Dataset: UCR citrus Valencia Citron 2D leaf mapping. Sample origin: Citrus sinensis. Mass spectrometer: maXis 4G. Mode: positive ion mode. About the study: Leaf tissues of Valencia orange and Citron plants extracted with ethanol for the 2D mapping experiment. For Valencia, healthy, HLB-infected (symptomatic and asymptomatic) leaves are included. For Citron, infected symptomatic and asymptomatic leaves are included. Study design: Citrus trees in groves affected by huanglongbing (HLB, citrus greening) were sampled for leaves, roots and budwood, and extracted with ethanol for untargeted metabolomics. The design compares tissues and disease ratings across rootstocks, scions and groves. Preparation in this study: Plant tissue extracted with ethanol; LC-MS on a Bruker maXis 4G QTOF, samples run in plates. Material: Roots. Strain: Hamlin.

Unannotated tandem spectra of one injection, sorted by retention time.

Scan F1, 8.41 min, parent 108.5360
87.0021 63
87.1121 35
88.0219 67
96.0110 100
97.0102 26
97.0251 84

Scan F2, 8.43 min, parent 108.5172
87.0039 100
95.0219 22
98.0111 30
99.9441 34
103.9547 18
106.0162 39

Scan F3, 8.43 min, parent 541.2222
175.0404 11
203.0354 13
239.0670 19
245.0817 81
246.0832 12
257.0838 27
272.0547 10
311.1277 12
313.1449 51
417.0989 15
473.1585 100
474.1606 17
485.1555 27
498.4927 12
507.4937 21
510.0013 11
539.2239 15
541.2283 17

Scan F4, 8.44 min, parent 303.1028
168.0445 11
186.0535 21
189.0548 10
227.0681 14
251.0654 13
259.0714 11
262.0875 11
263.0666 15
265.0606 19
271.0761 34
271.3418 11
280.0860 100
281.0865 19
282.0829 11
289.0909 95
290.0921 19
301.1028 21
303.1004 13

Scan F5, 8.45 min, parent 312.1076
133.0498 23
149.0590 48
211.0727 26
232.1220 25
243.1044 23
245.1113 29
257.0791 100
260.0166 27
263.1251 25
270.0724 40
271.1005 25
280.0927 23
288.0735 43
289.0798 31
308.0979 38
308.9059 27
310.1272 28
310.3108 47

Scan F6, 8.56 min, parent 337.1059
185.1002 11
232.8885 11
233.0694 10
243.9405 9
244.8720 10
246.9032 13
249.1802 13
262.9311 14
269.7064 12
294.6815 11
301.9011 10
304.1978 10
305.9024 11
311.1093 9
315.0992 22
316.2068 15
335.1642 77
337.1051 100

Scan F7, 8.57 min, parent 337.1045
97.9902 11
125.1353 12
199.1300 12
213.1223 11
221.0314 12
226.9405 13
229.0429 12
229.0799 10
247.1710 13
250.8811 10
279.8847 12
281.9920 11
312.1305 14
312.9243 10
316.1449 13
335.1395 15
335.2140 12
337.1071 100

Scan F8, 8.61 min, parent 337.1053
157.0157 12
178.0958 13
286.2614 16
288.8755 9
289.2463 17
290.8955 19
291.0924 17
295.0102 12
297.8810 19
300.0237 16
301.0549 14
306.1878 12
306.6906 9
309.9006 11
312.0560 10
317.1897 15
335.2569 27
337.1053 100

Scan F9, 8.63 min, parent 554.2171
138.0552 4
173.0788 4
235.1350 5
250.1604 8
258.0748 8
280.0736 9
286.0717 13
287.0732 10
310.0699 7
310.1075 40
311.1070 5
338.0993 50
339.1043 9
340.1129 4
483.3435 4
537.2403 7
539.2259 4
554.2192 100

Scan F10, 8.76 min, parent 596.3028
181.0875 21
196.1112 100
224.1103 17
238.1647 29
259.0920 17
266.1541 84
267.1527 19
284.1646 51
313.1362 25
314.1427 19
321.2529 17
493.2776 17
493.3289 17
501.2480 17
537.3934 64
538.4139 21
573.3185 20
596.2979 72

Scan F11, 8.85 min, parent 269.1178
155.0691 7
177.0528 9
193.0635 8
199.0681 8
200.0612 12
201.0439 8
204.0601 8
209.0650 10
210.0797 10
216.0684 8
219.0867 19
228.0912 100
231.0306 7
237.0944 63
246.1008 12
249.1135 16
258.1058 22
260.1111 35

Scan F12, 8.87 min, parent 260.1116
161.0596 15
189.0566 17
200.0609 30
201.0560 16
205.0406 14
206.1030 15
209.0488 16
217.0571 21
219.0842 21
227.0689 34
228.0879 88
229.0504 100
237.0944 61
243.0587 16
244.0674 18
247.0856 26
249.1033 59
258.1111 53
